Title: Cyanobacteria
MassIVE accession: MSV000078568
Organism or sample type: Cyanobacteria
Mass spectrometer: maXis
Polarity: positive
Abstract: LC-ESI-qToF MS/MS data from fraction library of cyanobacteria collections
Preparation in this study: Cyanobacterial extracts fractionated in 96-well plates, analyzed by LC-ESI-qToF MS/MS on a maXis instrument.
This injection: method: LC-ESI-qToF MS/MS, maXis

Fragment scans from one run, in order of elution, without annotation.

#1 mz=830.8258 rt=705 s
strong (>30%): 828.5574
medium (5-30%): 226.9498 265.9598 334.1553 430.9155 472.9135 658.8100 826.5397 827.7645 828.7094

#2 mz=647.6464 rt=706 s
strong (>30%): 423.1961 535.3237 536.3271
medium (5-30%): 193.0505 211.0572 226.9525 229.0679 362.9222 430.9138 587.4180

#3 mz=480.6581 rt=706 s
strong (>30%): 134.0887 256.2616 257.2675 312.0830 315.1604 325.2758 329.0875 340.3567 441.2974 443.3046

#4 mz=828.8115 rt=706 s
strong (>30%): 226.9500 295.1143 334.1715 362.9287 374.1579 430.9013 716.4371 719.4792 768.5363 769.5389

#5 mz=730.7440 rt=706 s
strong (>30%): 226.9510 279.0869 294.1318 391.2834 477.3166 478.3217 727.4624 728.4636
medium (5-30%): 233.0782 297.0959

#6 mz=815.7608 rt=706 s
strong (>30%): 150.1285 226.9516 309.1301 340.2014 362.9267 430.9127 477.3051 746.8840 799.1828 813.5735

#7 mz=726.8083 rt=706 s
strong (>30%): 120.0889 207.0640 279.0857 294.1315 391.2786 417.2955 439.2659 477.3221 495.3458 686.4410

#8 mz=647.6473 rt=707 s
strong (>30%): 535.3223 536.3265
medium (5-30%): 213.0813 336.2364 349.1296 367.1346 423.1982 424.1989 479.2577 645.3707

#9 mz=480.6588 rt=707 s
strong (>30%): 226.9584 228.2322 256.2664 257.2673 284.2933 411.2280 438.4659 441.2987 442.2992 478.5001

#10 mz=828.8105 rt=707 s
strong (>30%): 129.9830 226.9511 277.0972 334.1627 362.9211 718.4625 719.4707 768.5392 769.5378 770.5602

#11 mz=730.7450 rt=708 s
strong (>30%): 226.9521 279.0860 391.2803 727.4587 728.4560
medium (5-30%): 211.0984 239.0915 294.1311 430.9135 478.3205

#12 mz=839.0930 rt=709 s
strong (>30%): 217.1030 226.9510 702.8641
medium (5-30%): 158.9622 218.1040 296.1153 430.9095 566.8898 634.8756 835.5595

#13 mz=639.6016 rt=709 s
strong (>30%): 160.9668 174.9441 181.0522 207.0670 235.0602 327.1450 383.2044 439.2688 569.3061 637.3983

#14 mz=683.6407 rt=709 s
strong (>30%): 199.0998 226.9506 239.0930 243.9420 271.0818 430.0838 430.9135 431.0944 613.3376 663.7280

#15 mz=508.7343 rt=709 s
strong (>30%): 219.1014 256.2647 437.2261 438.2442 438.5302 441.2986 469.3212 505.5197 506.3004 506.5620

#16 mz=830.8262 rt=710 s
strong (>30%): 226.9506 295.1137 334.1684 352.1823 718.4545 721.4691 768.5488 769.5412 770.5479 828.5595

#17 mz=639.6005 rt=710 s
strong (>30%): 207.0645 226.9512 253.0719 283.2653 309.1299 430.9148 439.2679 567.3301 569.3177 637.9036

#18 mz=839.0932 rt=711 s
strong (>30%): 217.1011 226.9509 430.9150 566.8939
medium (5-30%): 158.9616 362.9254 498.9001 702.8614 771.4891 783.5820

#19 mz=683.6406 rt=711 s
strong (>30%): 265.9546 327.1389 357.0537 362.9257 424.0052 429.0890 611.4376 680.4822 681.4106 681.5304

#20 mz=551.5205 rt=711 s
strong (>30%): 169.0386 207.0956 226.9463 230.0901 270.2811 282.3125 455.2045 481.2604 515.2771 548.5777

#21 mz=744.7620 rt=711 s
strong (>30%): 251.0911 634.4405 742.5216
medium (5-30%): 187.0758 205.0849 223.0960 269.1037 575.3497 631.3924 632.4129

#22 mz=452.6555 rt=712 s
strong (>30%): 114.9700 137.1291 162.0239 175.0178 184.8885 382.3018 419.2571 428.3514 450.1914 450.3604

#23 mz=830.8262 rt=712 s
strong (>30%): 226.9495 316.1570 334.1630 658.4302 719.4689 768.5336 770.5488 771.5550 828.5508
medium (5-30%): 362.9344

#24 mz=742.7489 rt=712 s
strong (>30%): 205.0843 251.0899 469.9323 575.3475 632.4080 687.4815
medium (5-30%): 187.0711 226.9529 265.9642 630.3929

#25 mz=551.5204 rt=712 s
strong (>30%): 130.1570 226.9478 257.0905 341.2592 430.9252 477.4710 481.2548 485.2949 549.2921 549.4632

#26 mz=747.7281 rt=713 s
strong (>30%): 251.0921 575.3552 687.4774 745.5530
medium (5-30%): 205.0855 252.0933 463.2300 635.3675 709.3812 744.5370

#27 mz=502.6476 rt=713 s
strong (>30%): 184.8912 226.9498 232.8970 289.2222 300.9635 353.2290 437.2341 438.2434 500.3056 500.5192

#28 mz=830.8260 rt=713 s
strong (>30%): 226.9509 277.1011 295.1161 306.1722 334.1632 718.4470 720.4919 770.5503 771.5534 828.5570

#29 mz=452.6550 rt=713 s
strong (>30%): 228.9538 265.9603 287.0941 350.1950 374.0944 384.2112 385.2416 409.3465 420.2484 435.1661

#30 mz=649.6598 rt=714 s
strong (>30%): 647.4477
medium (5-30%): 195.0642 213.0762 226.9471 243.9426 305.1674 430.9129 477.3161 535.3228 589.4434

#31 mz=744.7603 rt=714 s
strong (>30%): 251.0908 742.5218
medium (5-30%): 205.0853 223.0959 226.9506 252.0917 269.1028 575.3546 630.3901 687.4803

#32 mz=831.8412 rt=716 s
strong (>30%): 259.0948 277.1050 288.1495 295.1127 362.9214 607.3480 710.5317 719.4670 761.6790 770.5606

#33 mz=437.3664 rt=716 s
strong (>30%): 146.9846 248.2028 285.0707 293.0993 300.9390 368.9579 374.2593 375.2724 396.4430 397.2614

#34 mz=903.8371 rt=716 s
strong (>30%): 226.9499 430.9132
medium (5-30%): 158.9620 265.9670 362.9273 452.2752 566.8877 634.8748 702.8600 770.8530

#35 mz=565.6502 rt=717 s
strong (>30%): 226.9518 294.9364 362.9243 430.9136 491.4061
medium (5-30%): 158.9643 237.1823 238.1805 492.4083 547.4700

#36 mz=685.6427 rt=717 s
strong (>30%): 683.4323
medium (5-30%): 226.9482 231.0847 397.0522 447.9068 465.2501 467.3556 498.9028 643.5377 683.5339

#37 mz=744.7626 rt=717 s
strong (>30%): 233.0800 251.0909 269.1008 684.5156 687.4798 742.5207
medium (5-30%): 205.0820 308.1507 575.3560 685.5099

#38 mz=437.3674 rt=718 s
strong (>30%): 130.9895 153.0659 186.8911 309.1417 329.0020 331.1676 393.7640 434.3490 435.1664 435.2934

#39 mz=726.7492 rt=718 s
strong (>30%): 685.4360 686.4383
medium (5-30%): 119.0843 687.4404
weak (<5%): 158.9623 682.4682

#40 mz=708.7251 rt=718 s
strong (>30%): 495.2669 496.2709 551.3296 607.3868 663.4558 664.4557
medium (5-30%): 439.2024 552.3319 608.3897 706.5244

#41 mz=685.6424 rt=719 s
strong (>30%): 683.4349
medium (5-30%): 158.9603 226.9508 318.6610 362.9181 469.9194 566.8784 597.3601

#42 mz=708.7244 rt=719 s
strong (>30%): 495.2668 496.2695 551.3280 663.4561 664.4529
medium (5-30%): 439.2010 440.2051 552.3322 553.3331 607.3934

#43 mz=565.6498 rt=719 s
strong (>30%): 158.9625 226.9504 294.9393 362.9250 430.9116 491.4062 492.4121
medium (5-30%): 160.9700 547.4599 563.4250

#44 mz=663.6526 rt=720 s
strong (>30%): 439.2036 495.2646 496.2675 661.4697
medium (5-30%): 158.9616 226.9462 440.2073 551.3281 607.3870 608.3951

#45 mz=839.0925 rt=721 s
strong (>30%): 173.0777 226.9495 566.8905 702.8599
medium (5-30%): 158.9613 174.0838 430.9143 634.8754 685.4355 770.8407

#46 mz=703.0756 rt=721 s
strong (>30%): 158.9623 226.9511 430.9132 439.1996 495.2640 551.3274 663.4518
medium (5-30%): 566.8821 607.3933 701.4000

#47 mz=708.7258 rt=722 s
strong (>30%): 495.2667 496.2715 551.3297 663.4555
medium (5-30%): 439.2044 552.3312 607.3934 608.3978 664.4578 665.4585

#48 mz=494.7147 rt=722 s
strong (>30%): 226.9531 362.9257
medium (5-30%): 158.9632 242.2881 270.3173 271.3230 418.3386 430.9089 448.4935 491.3062

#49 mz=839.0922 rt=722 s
strong (>30%): 173.0781 226.9512
medium (5-30%): 158.9643 176.1402 279.0910 362.9271 430.9155 566.8832 702.8683 770.8434

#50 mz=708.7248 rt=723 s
strong (>30%): 495.2671 551.3302 663.4547
medium (5-30%): 439.2036 496.2698 497.2707 552.3317 607.3918 608.3950 664.4586

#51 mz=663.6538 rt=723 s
strong (>30%): 439.2038 495.2660 661.4656
medium (5-30%): 225.0749 383.1398 496.2713 549.3432 551.3276 607.3911 608.3986

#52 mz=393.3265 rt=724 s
strong (>30%): 156.9863 221.1101 226.9482 258.0724 323.1854 348.1327 383.9593 391.1866 391.2984

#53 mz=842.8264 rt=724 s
strong (>30%): 158.9620 178.1597 226.9523 300.1602 346.1657 362.9304 566.8899
medium (5-30%): 233.0809 469.9151 702.8599

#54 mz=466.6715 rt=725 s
strong (>30%): 226.9526 242.2453 242.2823 265.9616 266.9969 306.9529 463.7752 464.2960 464.3396 464.5222

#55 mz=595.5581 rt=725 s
strong (>30%): 158.9621 226.9502 294.9402 362.9221 466.5316 525.2881 526.2933 550.5786 579.5062 593.3762

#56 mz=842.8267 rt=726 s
strong (>30%): 226.9494 300.1611 346.1647 430.9068 782.5556
medium (5-30%): 364.1750 674.4589 730.4473 783.5600 784.5740

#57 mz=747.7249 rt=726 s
strong (>30%): 233.0799 251.0899 744.5421 745.5367
medium (5-30%): 200.9523 205.0849 226.9514 234.0810 663.4514 685.4347

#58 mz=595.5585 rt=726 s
strong (>30%): 226.9495 227.1819 230.1217 254.2823 310.3408 320.8682 423.1395 525.2930 526.2976 593.5267

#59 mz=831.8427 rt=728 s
strong (>30%): 135.0028 173.0782 226.9530 267.0856 277.1105 362.9313 430.9179 607.3411 719.4656 720.4731

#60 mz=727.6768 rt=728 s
strong (>30%): 685.4362 686.4381
medium (5-30%): 661.4644 662.4689 687.4432
weak (<5%): 489.3187 601.4473

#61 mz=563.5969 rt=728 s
strong (>30%): 158.9614 226.9513 294.9379 362.9246 430.9147
medium (5-30%): 284.2919 451.3038 560.5176 561.3226 561.3986

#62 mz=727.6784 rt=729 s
strong (>30%): 685.4344 686.4372
medium (5-30%): 658.5018 661.4626 662.4678 687.4388 688.4442
weak (<5%): 207.0619 489.3307 601.4408

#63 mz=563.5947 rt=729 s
strong (>30%): 158.9619 226.9501 362.9270 430.9137 561.3994
medium (5-30%): 294.9396 363.9217 525.4147 529.3090 560.5141

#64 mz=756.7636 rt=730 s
strong (>30%): 122.0951 226.9537 292.1507 302.1367 320.1486 584.3871 644.4119 696.5172
medium (5-30%): 472.2679 697.5150

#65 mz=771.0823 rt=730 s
strong (>30%): 226.9513 362.9270 430.9123 566.8880
medium (5-30%): 108.0806 136.1109 158.9619 431.9149 498.8953 702.8658

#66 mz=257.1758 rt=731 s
strong (>30%): 133.0821 146.0988 212.0177 255.1823

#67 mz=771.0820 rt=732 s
strong (>30%): 108.0794 226.9524 430.9117 498.8990 566.8866
medium (5-30%): 148.0876 158.9611 362.9261 634.8819 666.5255

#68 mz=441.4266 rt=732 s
strong (>30%): 231.1036 238.9466 243.1266 275.1150 305.1322 347.9842 371.1582 406.7193 438.4947 439.4694

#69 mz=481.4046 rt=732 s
strong (>30%): 234.7968 254.2911 284.2968 348.1029 436.1896 441.2938 442.2938 464.5179 478.5257 479.3307

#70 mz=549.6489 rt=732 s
strong (>30%): 254.2758 481.2609 482.2649 503.2519
medium (5-30%): 166.0901 355.8720 399.2970 410.1537 493.5517 546.5197

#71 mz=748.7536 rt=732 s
strong (>30%): 320.1475 338.1544 402.2582 442.2701 470.3388 683.4272 689.5172 709.3759 746.8474
medium (5-30%): 233.0771

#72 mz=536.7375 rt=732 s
strong (>30%): 147.0648 265.9610 281.0513 284.2951 299.0597 300.0577 494.5257 503.1035 504.1076 534.8405

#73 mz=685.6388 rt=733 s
strong (>30%): 683.4316
medium (5-30%): 225.0764 226.9470 338.1987 364.0764 467.3432 469.9423 498.8848 682.3946 683.6204

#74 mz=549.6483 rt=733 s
strong (>30%): 171.0585 226.9534 254.2856 383.3048 481.2673 482.2596 503.2423 519.3356 547.2736 547.4384

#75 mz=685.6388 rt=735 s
strong (>30%): 683.4349
medium (5-30%): 133.0846 162.9355 226.9513 269.0592 362.9368 620.4194 650.3326 682.4283 683.5958

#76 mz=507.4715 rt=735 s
strong (>30%): 226.9569 243.1143 327.9610 437.2294 438.2357 441.2967 504.5187 505.3461 505.5442 505.8021

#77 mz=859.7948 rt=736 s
strong (>30%): 158.9607 226.9512
medium (5-30%): 125.1041 197.9764 218.9169 294.9345 430.9046 431.9150 494.5731 515.8895

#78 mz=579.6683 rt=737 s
strong (>30%): 247.2018 265.9643 378.8989 492.5464 536.5768 537.5753 576.6010 577.3954 577.4395
medium (5-30%): 226.9506

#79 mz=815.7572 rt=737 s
strong (>30%): 158.9631 186.1279 226.9496 270.9815 379.9183 430.9101 498.8995 501.2780 745.4589 787.8325

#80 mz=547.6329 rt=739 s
strong (>30%): 319.1378 481.2614 482.2676 545.3752
medium (5-30%): 214.0830 215.1004 256.9770 296.3361 481.3033 509.3705

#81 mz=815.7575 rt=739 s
strong (>30%): 158.9635 158.9869 226.9501 362.9268 430.8985 447.9011 522.5966 813.5388
medium (5-30%): 253.0652 549.9204

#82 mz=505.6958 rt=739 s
strong (>30%): 135.0059 158.1527 226.1122 302.9739 320.8665 437.2332 457.2810 463.2793 496.3141 503.2862

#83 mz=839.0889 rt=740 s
strong (>30%): 226.9507 430.9164 566.8902
medium (5-30%): 346.1633 362.9254 498.8968 634.8781 702.8690 770.8499 783.5587

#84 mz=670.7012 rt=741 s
strong (>30%): 226.9510 362.9252 446.2530 469.9261 558.3767 560.3778 668.4025
medium (5-30%): 401.9380 430.9100 559.3817

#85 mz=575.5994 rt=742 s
strong (>30%): 463.3047 573.3379
medium (5-30%): 158.9639 351.1787 353.1770 437.2320 464.3075 465.3064 505.4175 573.8179

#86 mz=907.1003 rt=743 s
strong (>30%): 226.9497 702.8591 770.8439
medium (5-30%): 294.9430 362.9242 430.9150 498.9075 566.8846 634.8734 903.5661

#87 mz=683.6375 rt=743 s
strong (>30%): 150.1251 158.9608 226.9518 305.1620 306.1605 362.9337 447.9122 613.3437 634.8683 649.4109

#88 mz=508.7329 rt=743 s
strong (>30%): 127.0363 254.2810 282.3106 318.7916 319.1754 347.2665 437.2355 441.2936 505.5428 506.5552

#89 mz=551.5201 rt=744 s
strong (>30%): 109.0628 181.0509 199.0598 209.0401 226.9497 311.1773 481.2555 482.2701
medium (5-30%): 265.9593 503.2399

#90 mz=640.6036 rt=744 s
strong (>30%): 575.4246
medium (5-30%): 226.9475 351.1741 463.3008 576.4306 577.4340 620.1187
weak (<5%): 181.0483 436.9692 620.6590

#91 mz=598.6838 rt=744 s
strong (>30%): 181.0489 199.0581 226.9519 311.1862 423.3128 595.3810 596.3859
medium (5-30%): 312.1877 362.9272 430.9161

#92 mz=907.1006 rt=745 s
strong (>30%): 226.9503 702.8610
medium (5-30%): 158.9666 362.9259 430.9118 494.5632 566.8904 575.4325 634.8760 904.5664

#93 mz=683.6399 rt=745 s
strong (>30%): 134.1146 150.1319 158.9617 165.0552 197.9761 253.8851 466.5348 575.4186 681.4099 681.4479

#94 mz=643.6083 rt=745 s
strong (>30%): 575.4271 576.4312
medium (5-30%): 177.1240 235.1279 372.9656 463.3051 464.3046 577.4405 640.4153 641.4162

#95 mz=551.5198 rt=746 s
strong (>30%): 199.0575 200.0735 226.9528 254.2852 311.1809 358.1917 465.2565 481.2596 492.5454 508.5485

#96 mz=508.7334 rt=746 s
strong (>30%): 441.2971 505.5441 506.5469
medium (5-30%): 160.9752 172.0669 255.2857 256.2659 286.3065 301.9700 492.5341

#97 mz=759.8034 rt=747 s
strong (>30%): 173.0812 178.9951 647.4496 648.4510 756.4688 756.5380 757.4133 757.4593 757.5406 757.5829

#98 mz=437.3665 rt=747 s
strong (>30%): 158.9617 184.8865 252.8786 262.2897 266.9185 290.1510 293.1688 320.8639 371.1569 434.2892

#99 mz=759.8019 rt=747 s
strong (>30%): 535.3176 647.4554 755.4714 756.4521 756.5334 757.0329 757.5598
medium (5-30%): 243.1170 649.4387 756.8209

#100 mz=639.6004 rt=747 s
strong (>30%): 201.0767 569.3065 575.4316 576.4242
medium (5-30%): 169.0574 287.1556 301.2166 364.9343 583.6422 608.9478

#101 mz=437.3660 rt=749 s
strong (>30%): 270.7879 371.1718 433.1310 434.2948 435.1793 435.2184 435.2854 435.4865 437.3614

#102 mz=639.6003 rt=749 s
strong (>30%): 108.0825 227.1212 228.9542 268.9735 401.9488 501.9413 507.2114 569.3087 637.3881 637.5384

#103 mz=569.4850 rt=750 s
strong (>30%): 158.9645 226.9505 362.9287 430.9133 567.2991
medium (5-30%): 199.0580 227.1988 241.2799 312.1894 510.5594
